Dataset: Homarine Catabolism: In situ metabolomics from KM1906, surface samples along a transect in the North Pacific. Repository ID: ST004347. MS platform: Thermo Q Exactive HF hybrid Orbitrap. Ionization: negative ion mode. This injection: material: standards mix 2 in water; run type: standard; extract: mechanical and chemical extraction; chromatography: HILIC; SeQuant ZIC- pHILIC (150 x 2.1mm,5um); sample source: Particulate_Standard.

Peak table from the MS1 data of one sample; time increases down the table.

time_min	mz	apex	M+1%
3.23	265.157	6.7e4	-
3.23	132.030	6.5e4	-
3.24	107.035	2.1e5	-
3.24	132.056	1.2e5	-
3.24	134.972	4.7e4	-
3.26	120.056	7.2e4	-
3.26	257.239	6.9e4	-
3.27	97.065	8.7e4	-
3.27	111.019	5.7e4	-
3.29	114.935	3.0e5	-
3.29	133.038	2.2e5	-
3.29	61.017	1.3e5	-
3.29	164.034	5.3e4	-
3.30	149.059	2.0e5	-
3.32	88.039	7.0e4	-
3.33	211.058	3.4e5	-
3.33	298.913	6.6e4	-
3.33	112.998	6.0e4	-
3.33	165.018	5.9e4	-
3.35	63.961	6.9e4	-
3.37	114.935	3.0e5	-
3.37	101.060	2.9e5	-
3.37	61.017	2.3e5	-
3.37	211.912	1.4e5	-
3.37	205.071	8.4e4	-
3.38	80.916	4.2e5	-
3.38	185.045	2.1e5	-
3.38	212.235	1.2e5	-
3.38	265.157	5.9e4	-
3.41	141.055	1.3e5	-
3.41	165.111	7.2e4	-
3.42	78.918	4.2e5	-
3.44	94.029	7.2e4	-
3.44	251.098	7.2e4	-
3.47	123.027	1.9e5	-
3.49	248.080	8.1e4	-
3.49	122.966	7.8e4	-
3.50	110.975	3.3e5	-
3.50	170.996	8.9e4	-
3.50	265.148	7.3e4	-
3.50	174.954	7.2e4	-
3.50	129.018	4.8e4	-
3.52	154.946	3.2e5	-
3.52	206.046	5.8e4	-
3.53	129.055	2.7e5	-
3.53	182.996	8.1e4	-
3.53	135.035	8.1e4	-
3.53	124.001	4.6e4	-
3.55	96.959	2.8e5	-
3.56	97.028	7.3e4	-
3.58	215.009	7.3e4	-
3.58	158.016	7.1e4	-
3.58	326.188	5.7e4	-
3.58	312.172	4.8e4	-
3.60	111.019	3.1e5	-
3.60	232.924	1.2e5	-
3.60	116.042	6.2e4	-
3.60	61.036	5.3e4	-
3.61	82.953	8.2e4	-
3.63	107.035	3.5e5	-
3.63	132.056	2.4e5	-
3.63	120.056	1.3e5	-
3.63	105.045	1.1e5	-
3.63	123.008	7.6e4	-
3.63	95.013	7.2e4	-
3.63	107.013	6.4e4	-
3.64	258.921	1.7e5	-
3.64	208.934	1.1e5	-
3.64	82.029	1.0e5	-
3.64	272.076	1.0e5	-
3.64	151.003	9.1e4	-
3.64	238.127	8.0e4	-
3.64	65.013	7.3e4	-
3.64	93.018	7.1e4	-
3.66	235.953	1.8e5	-
3.66	326.984	1.1e5	-
3.66	313.931	1.1e5	-
3.66	165.018	9.3e4	-
3.66	276.932	6.5e4	-
3.66	141.937	4.8e4	-
3.67	173.957	1.1e5	-
3.67	184.937	9.2e4	-
3.67	88.039	5.5e4	-
3.69	114.935	2.9e5	-
3.69	199.007	8.8e4	-
3.69	112.998	6.5e4	-
3.69	292.192	5.7e4	-
3.70	199.170	1.7e5	-
3.70	283.630	6.7e4	-
3.70	182.012	6.2e4	-
3.72	201.112	1.0e5	-
3.72	160.062	7.0e4	-
3.73	61.017	1.4e5	-
3.75	206.163	1.0e5	-
3.75	138.940	8.3e4	-
3.75	151.012	7.2e4	-
3.76	100.039	5.1e4	-
3.78	248.080	1.2e5	-
3.78	360.098	8.0e4	-
3.78	157.086	6.8e4	-
